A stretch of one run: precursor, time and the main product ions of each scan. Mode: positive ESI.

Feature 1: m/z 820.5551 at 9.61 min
>40%: 820.553
10-40%: 157.121,818.076,818.586
<10%: 87.046,99.081,101.095,115.077,117.088,175.134,197.117,337.102,496.333,651.492,764.197,764.525,764.856,765.198,797.549,798.554,800.453,817.549

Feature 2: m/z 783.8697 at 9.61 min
>40%: 783.875
10-40%: 244.168,505.340,781.198,781.554,781.886,782.221
<10%: 87.045,99.079,117.091,157.123,175.136,200.122,247.841,273.186,389.250,445.237,496.330,564.381,583.896,737.502,780.521

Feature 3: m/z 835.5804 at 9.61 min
>40%: 835.573
10-40%: 99.080,117.092,157.118,175.136,305.871,337.105,438.292,496.839,554.370,583.392,679.466,783.202,783.875,795.539,833.100,833.618
<10%: 81.032,331.212,525.345,554.877,783.520

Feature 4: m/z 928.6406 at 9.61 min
>40%: 87.044,928.647
10-40%: 83.084,99.082,117.092,203.123,233.177,258.159,316.205,389.267,619.410,679.455,796.590,879.088,907.613,908.117,908.630,920.666,924.970,925.663,926.164,926.643

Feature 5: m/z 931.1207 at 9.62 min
>40%: 931.124
10-40%: 87.043,928.138,928.646,929.155
<10%: 117.091,233.176,296.190,505.329,518.659,737.522,845.046,880.628,880.952,907.621,908.112,908.621,927.109,927.187,927.643,928.052,928.874

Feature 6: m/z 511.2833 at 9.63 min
>40%: 142.938
10-40%: 143.941,160.946,254.251,282.278,371.257,443.177,511.284
<10%: 101.095,127.111,130.113,144.931,181.155,266.978,337.111,341.116,371.118,459.350,505.984,508.562,509.412,509.509

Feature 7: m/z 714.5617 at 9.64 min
>40%: 414.299
10-40%: 339.270,415.305
<10%: 147.121,159.113,173.144,174.133,199.156,201.163,215.183,225.154,321.251,337.260,340.267,355.262,365.138,373.270,403.240,414.234,432.315,711.482,711.565

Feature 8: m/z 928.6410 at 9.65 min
>40%: 87.044,928.644
10-40%: 907.611,908.125,908.627,925.647,926.165,926.662
<10%: 145.090,200.124,337.101,365.127,475.290,533.326,737.529,765.530,766.549,879.619,880.600,884.625,909.115,927.093

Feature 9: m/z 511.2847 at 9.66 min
>40%: 142.937,254.246,282.279,509.506
10-40%: 160.951,226.212,253.270,255.252,271.273,281.294,283.282,299.307,508.583,509.582,511.290
<10%: 226.189,255.220,265.148,272.276,283.169,391.218,509.244

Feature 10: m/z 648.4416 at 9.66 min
>40%: 337.105
10-40%: 338.109,648.443
<10%: 76.081,99.082,117.093,175.140,195.881,197.112,254.953,273.187,313.200,325.792,339.107,361.240,562.364,603.404,630.228,640.727,645.498,646.417,646.920

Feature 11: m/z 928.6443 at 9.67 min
>40%: 928.643
10-40%: 87.044,907.606,908.118,908.612,925.662,926.167
<10%: 81.030,88.046,99.082,117.089,145.088,200.120,203.128,287.181,337.098,533.337,878.638,879.621,909.126,913.924,926.675

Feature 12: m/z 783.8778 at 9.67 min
>40%: 783.875
10-40%: 781.548,781.886,782.217
<10%: 87.046,99.078,115.076,117.089,157.121,175.134,267.175,302.207,305.873,371.236,438.283,467.306,496.340,505.335,679.463,737.501,744.179,781.204

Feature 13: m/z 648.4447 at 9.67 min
>40%: 337.105,648.443
10-40%: 338.105
<10%: 81.032,87.044,99.076,117.091,142.940,164.922,215.818,215.926,233.171,234.180,244.167,361.236,369.358,371.237,505.338,603.416,645.511,646.431,646.918

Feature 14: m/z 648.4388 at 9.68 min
>40%: 337.104,648.438
10-40%: 338.112
<10%: 81.030,87.042,115.076,115.962,117.090,156.990,175.131,195.812,215.150,233.176,254.967,256.954,313.194,447.291,641.466,645.501,646.440,646.783,646.918

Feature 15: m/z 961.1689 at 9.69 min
>40%: 961.165
10-40%: 958.178,958.683,959.655
<10%: 117.094,197.117,220.068,331.230,487.287,505.334,621.409,755.788,841.920,850.879,931.124,937.128,957.171,957.662,957.988,958.636,959.159,959.206

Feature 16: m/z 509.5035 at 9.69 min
>40%: 142.938,254.247,282.276,509.509
10-40%: 133.090,144.079,227.218,281.298,283.283,299.306,327.338
<10%: 93.070,125.131,190.922,243.244,253.267,255.234,271.275,282.315,283.235,461.969,472.232

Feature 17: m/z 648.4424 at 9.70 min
>40%: 337.104,648.442
10-40%: 338.109
<10%: 81.032,115.076,117.092,175.135,186.127,215.145,233.176,236.948,244.166,247.830,254.958,302.204,337.054,371.239,621.435,640.777,641.447,646.442,646.934

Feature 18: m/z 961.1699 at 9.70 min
>40%: 961.171
10-40%: 958.184,958.685,959.659
<10%: 117.092,175.131,262.743,291.215,313.190,337.107,338.108,447.287,505.339,737.502,738.524,810.080,874.110,931.133,954.282,957.654,958.002,959.207

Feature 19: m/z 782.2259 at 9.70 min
>40%: 87.044,117.090,447.295,737.499,779.519,782.217
10-40%: 115.073,273.165,343.246,438.283,438.795,467.305,496.335,505.330,525.350,526.352,554.372,603.408,612.404,738.507,780.237,780.565

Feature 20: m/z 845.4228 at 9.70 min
>40%: 677.513,841.583,841.917,842.253
10-40%: 678.514,842.585,842.924,843.560
<10%: 142.938,181.124,264.849,397.272,507.336,677.399,679.505,681.533,841.703,842.073,842.133,843.258,843.478,845.411

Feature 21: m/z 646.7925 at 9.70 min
>40%: 337.105
10-40%: 117.092
<10%: 81.029,115.076,157.121,175.132,186.118,215.158,229.141,239.801,244.167,247.833,248.166,267.178,273.173,338.106,389.243,409.268,608.417,619.399,632.416,646.797

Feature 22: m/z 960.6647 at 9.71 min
>40%: 960.665
10-40%: 958.192,958.682
<10%: 99.080,115.073,117.090,186.122,198.119,233.170,337.086,337.112,381.041,505.342,737.487,872.574,949.681,956.211,956.719,957.194,957.332,957.686,959.015

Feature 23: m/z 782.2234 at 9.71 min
>40%: 782.217
10-40%: 81.030,87.044,117.092,157.122,215.151,233.178,363.913,389.252,409.265,417.246,438.288,447.298,496.321,525.347,525.859,679.453,737.501,779.518,779.552,780.501,780.577

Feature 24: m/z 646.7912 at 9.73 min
>40%: 337.105
10-40%: 117.090,186.127,338.111
<10%: 81.030,118.093,175.133,215.142,233.052,233.179,236.945,239.238,244.165,247.829,256.952,267.180,371.239,389.253,408.327,438.294,505.338,646.794

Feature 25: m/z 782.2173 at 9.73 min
>40%: 782.223
10-40%: 81.031,87.045,99.081,117.091,371.240,380.244,389.248,421.956,438.286,467.305,496.329,496.828,525.352,525.848,554.366,563.367,583.395,679.468,737.496,779.516,780.568

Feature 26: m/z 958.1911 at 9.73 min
>40%: 958.186
10-40%: 87.044,117.088,175.133,233.177,313.196,365.138,400.766,621.424,679.468,680.484,737.507,789.586,853.572,873.068,899.240,899.950,951.356,955.336,955.699,955.949,956.231

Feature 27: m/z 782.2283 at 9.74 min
>40%: 782.219
10-40%: 87.044,99.081,115.076,117.092,118.096,157.123,175.134,325.220,380.242,409.268,496.337,496.831,505.335,525.353,554.874,621.424,679.465,737.499,779.613,780.245,780.574

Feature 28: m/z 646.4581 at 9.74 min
>40%: 337.105
10-40%: 117.091,175.132,305.870
<10%: 81.030,157.122,186.121,215.144,233.172,247.828,248.158,267.177,273.189,286.862,306.209,338.104,409.271,422.287,487.341,563.381,621.414,646.449

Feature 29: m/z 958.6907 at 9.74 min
>40%: 957.161,958.683
10-40%: 87.045,115.075,117.092,175.135,176.136,190.901,233.177,337.102,563.394,619.410,621.422,796.557,842.262,854.589,873.582,913.627,955.685,956.204,956.667,956.975

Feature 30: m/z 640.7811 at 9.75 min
>40%: 81.031,101.096,117.090,175.132,186.126,215.149,233.175,267.174,337.103,505.341,525.356,637.437,637.683,637.759,637.951,638.438
10-40%: 115.075,247.826,273.187,291.216,554.365,638.093

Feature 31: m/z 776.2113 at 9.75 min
>40%: 117.091,175.134,305.872,389.253,554.377,679.460
10-40%: 81.031,87.043,99.081,101.092,157.124,186.122,233.175,247.831,302.212,325.222,364.248,438.290,467.304,496.327,525.352,737.503

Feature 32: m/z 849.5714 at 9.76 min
>40%: 849.573
10-40%: 677.501,678.514,847.098,847.595
<10%: 81.029,87.046,117.092,157.119,203.130,253.212,372.250,719.485,805.523,826.569,827.068,845.576,846.088,846.571,846.798,847.249,847.905

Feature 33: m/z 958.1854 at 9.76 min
>40%: 87.045,958.180
10-40%: 99.080,117.094,186.120,505.349,563.362,563.390,621.413,622.423,679.454,737.501,793.503,795.545,795.577,853.586,872.590,936.639,937.623,941.992,955.701,956.213

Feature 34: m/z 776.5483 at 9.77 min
>40%: 81.030,87.044,99.081,117.090,157.123,175.134,247.828,267.175,409.266,438.291,467.308,496.329,525.351,554.372,583.388,621.424,679.456,737.506
10-40%: 186.125,306.209,389.248,487.332

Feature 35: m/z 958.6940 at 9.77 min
>40%: 957.157,958.684
10-40%: 81.031,87.044,99.081,117.092,145.084,175.131,273.196,337.103,505.330,621.416,679.458,737.510,795.550,900.615,907.606,936.643,937.141,938.146,949.676,955.688

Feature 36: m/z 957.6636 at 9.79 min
>40%: 87.043,175.135,233.177,937.142,957.663
10-40%: 203.129,229.143,313.194,337.105,390.252,563.376,589.352,621.412,737.503,783.541,823.541,841.517,907.605,936.630,937.632,938.159,955.167

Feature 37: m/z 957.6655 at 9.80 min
>40%: 87.044,957.667
10-40%: 81.030,117.089,157.124,203.128,622.425,795.539,853.585,899.620,936.631,937.131,937.643,955.179,955.719
<10%: 115.077,679.476,737.500,914.652,938.143,954.681,955.932

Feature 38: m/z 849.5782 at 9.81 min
>40%: 849.575
10-40%: 678.516,847.099,847.601
<10%: 81.031,142.940,157.123,197.111,206.139,337.109,511.277,677.506,679.434,679.522,792.862,805.546,807.992,826.548,827.071,845.587,846.582,847.372

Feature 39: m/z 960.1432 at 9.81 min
>40%: 960.142
10-40%: 957.167,957.664,958.180
<10%: 81.030,87.044,117.090,145.085,255.158,337.105,563.385,679.454,853.590,936.637,937.149,937.642,938.647,955.692,956.204,956.700,957.026,958.337

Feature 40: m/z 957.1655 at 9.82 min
>40%: 87.043,936.633,937.141,957.160
10-40%: 99.080,203.127,233.180,735.483,737.502,835.582,873.092,873.585,881.594,937.648,954.695,955.181,955.508
<10%: 365.131,603.419,853.591,916.990,950.197

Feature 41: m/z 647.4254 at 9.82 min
>40%: 337.105,647.428
<10%: 81.031,87.044,99.080,117.092,175.132,186.123,200.121,229.141,233.173,247.824,273.193,325.219,331.208,338.107,438.288,445.270,505.333,554.373,563.353,621.426

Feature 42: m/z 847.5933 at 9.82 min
>40%: 677.514,843.558,843.606,844.063,844.568,845.096,845.603
10-40%: 87.045,99.080,157.129,215.156,264.182,329.102,337.106,365.132,678.516,679.533,680.529,681.537,826.564,827.568,846.076

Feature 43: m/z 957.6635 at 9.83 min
>40%: 957.665
10-40%: 87.043,203.131,737.505,873.083,936.648,937.138,937.641,954.670,955.182
<10%: 117.092,145.084,175.131,261.175,429.281,563.380,680.476,765.492,795.531,842.258,938.143,955.685

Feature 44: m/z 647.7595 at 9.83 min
>40%: 337.106,647.757
10-40%: 87.044
<10%: 81.032,101.098,108.085,175.130,198.122,200.120,229.149,233.184,325.227,338.108,339.123,429.284,438.292,447.298,505.336,583.908,621.409,645.758,646.112

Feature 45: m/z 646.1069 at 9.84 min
>40%: 337.106
10-40%: 87.045,363.920
<10%: 81.029,157.124,229.143,233.169,247.832,258.163,267.178,313.201,338.098,359.206,447.296,467.304,496.831,612.405,622.428,640.791,643.491,644.464,646.116

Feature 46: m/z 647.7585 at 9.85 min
>40%: 337.105,647.759
10-40%: 338.106
<10%: 81.031,87.044,101.098,115.077,175.132,186.123,213.115,228.814,244.166,295.873,313.198,389.243,409.272,447.288,561.361,621.426,632.437,646.035,646.108

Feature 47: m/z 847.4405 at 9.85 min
>40%: 679.530,680.536,844.577
10-40%: 397.274,677.523,678.514,681.533,843.557,844.048,845.082,845.579
<10%: 99.078,233.187,398.281,762.508,783.887,793.082,805.513,827.579,843.282,845.260,845.665

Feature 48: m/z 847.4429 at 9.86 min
>40%: 679.534,680.531,843.563,844.064,844.570
10-40%: 99.080,142.940,175.133,365.126,397.272,398.280,677.511,679.458,681.535,842.924,843.254,845.100,845.591,845.906
<10%: 157.120,203.123,843.505

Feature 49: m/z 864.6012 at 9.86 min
>40%: 864.600
10-40%: 860.577,860.914,861.254,861.592,862.114,862.623
<10%: 87.043,101.075,157.121,175.134,215.167,386.282,492.381,525.860,783.881,785.542,842.267,861.194,861.507,861.896,862.530

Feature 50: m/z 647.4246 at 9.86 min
>40%: 337.105,647.429
<10%: 87.046,101.072,117.090,145.084,200.124,247.830,287.688,338.106,344.918,365.136,367.202,380.245,567.856,611.497,640.772,642.710,644.441,645.494,645.775

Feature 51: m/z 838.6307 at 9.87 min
>40%: 783.545,783.871,784.211,838.636
10-40%: 83.085,157.120,286.862,337.106,409.761,467.310,467.819,496.336,554.874,584.393,641.433,679.472,782.862,783.192,784.538,795.553,835.604,836.565

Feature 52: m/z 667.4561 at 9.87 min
>40%: 667.456
10-40%: 117.092,233.176,664.468
<10%: 81.030,87.045,123.119,175.135,185.115,186.130,216.152,244.156,248.171,273.189,291.205,305.875,337.101,344.900,351.242,665.480,665.557,665.801

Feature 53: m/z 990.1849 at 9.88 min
>40%: 990.187
10-40%: 902.104,986.201,986.693,987.194,987.719,988.188,988.673
<10%: 117.093,331.208,365.137,765.632,842.595,880.269,908.873,960.133,961.169,966.162,986.289,986.632,987.633,988.261

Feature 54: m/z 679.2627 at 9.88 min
>40%: 365.137
10-40%: 337.106,366.138,677.412
<10%: 117.095,264.832,316.790,333.922,337.044,337.323,338.106,339.109,365.070,367.137,573.362,600.621,631.399,632.401,663.405,676.445,677.508,677.565

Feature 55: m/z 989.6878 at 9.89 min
>40%: 989.687
10-40%: 987.215,987.716
<10%: 117.090,202.996,229.914,274.182,313.204,337.040,337.098,374.244,467.337,621.421,679.574,783.898,902.605,903.125,959.661,960.139,986.155,986.690,988.109

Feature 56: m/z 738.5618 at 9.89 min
>40%: 735.452,736.453,738.561
10-40%: 338.129,460.278,689.455,699.501,701.500,720.564,721.555,734.498,734.990,735.351,735.394,736.990
<10%: 200.126,421.233,460.323,461.289,466.308,641.419,648.125

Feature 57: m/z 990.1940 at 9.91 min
>40%: 990.189
10-40%: 337.112,987.224,987.726,988.207,988.666
<10%: 101.072,101.097,115.078,117.087,255.033,285.963,365.127,554.845,774.466,843.091,902.100,966.674,986.189,986.233,986.668,988.478

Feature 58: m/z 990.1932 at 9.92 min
>40%: 990.188
10-40%: 337.109,987.197,987.706,988.677
<10%: 87.044,255.151,302.712,333.221,365.133,563.372,737.507,871.154,902.588,903.115,911.641,960.660,966.133,986.212,986.688,987.563,988.206

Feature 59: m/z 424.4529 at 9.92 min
>40%: 424.453
<10%: 80.947,85.101,89.057,90.974,99.117,107.085,168.008,180.990,188.106,190.902,200.202,210.220,257.267,290.981,313.022,337.110,365.133,422.102,422.240,422.320,422.438

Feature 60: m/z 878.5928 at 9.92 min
>40%: 876.626,878.598
10-40%: 233.180,488.331,621.425,784.226,837.669,855.593,856.093,874.673,875.253,876.120
<10%: 123.058,157.118,337.090,383.275,439.299,496.325,503.351,583.891,874.602,875.646

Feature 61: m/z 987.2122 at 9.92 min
>40%: 987.212
10-40%: 81.030,233.175,337.106,347.010,365.139,407.306,447.288,448.297,503.327,756.161,783.876,793.627,853.577,901.611,929.605,959.633,966.175,969.693,983.693,983.750,984.648

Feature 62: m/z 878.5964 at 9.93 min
>40%: 878.599
10-40%: 157.124,337.106,874.110,876.121,876.619
<10%: 99.080,275.882,293.205,365.132,383.271,467.320,853.585,855.604,874.631,874.924,875.132,875.253,875.583,876.219,876.560,876.686

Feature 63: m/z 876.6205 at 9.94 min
>40%: 157.124,872.580,873.086,873.596,874.100,876.623
10-40%: 101.097,151.118,233.186,273.181,305.871,337.104,438.786,612.424,783.876,843.575,849.575,856.100,873.283,873.953,874.584,874.650

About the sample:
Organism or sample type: Homo sapiens
Instrument: maXis
Preparation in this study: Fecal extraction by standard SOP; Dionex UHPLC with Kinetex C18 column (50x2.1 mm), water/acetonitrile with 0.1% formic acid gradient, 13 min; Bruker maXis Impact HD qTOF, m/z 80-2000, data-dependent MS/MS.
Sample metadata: material: feces
Title: Danone fermentation study
Accession: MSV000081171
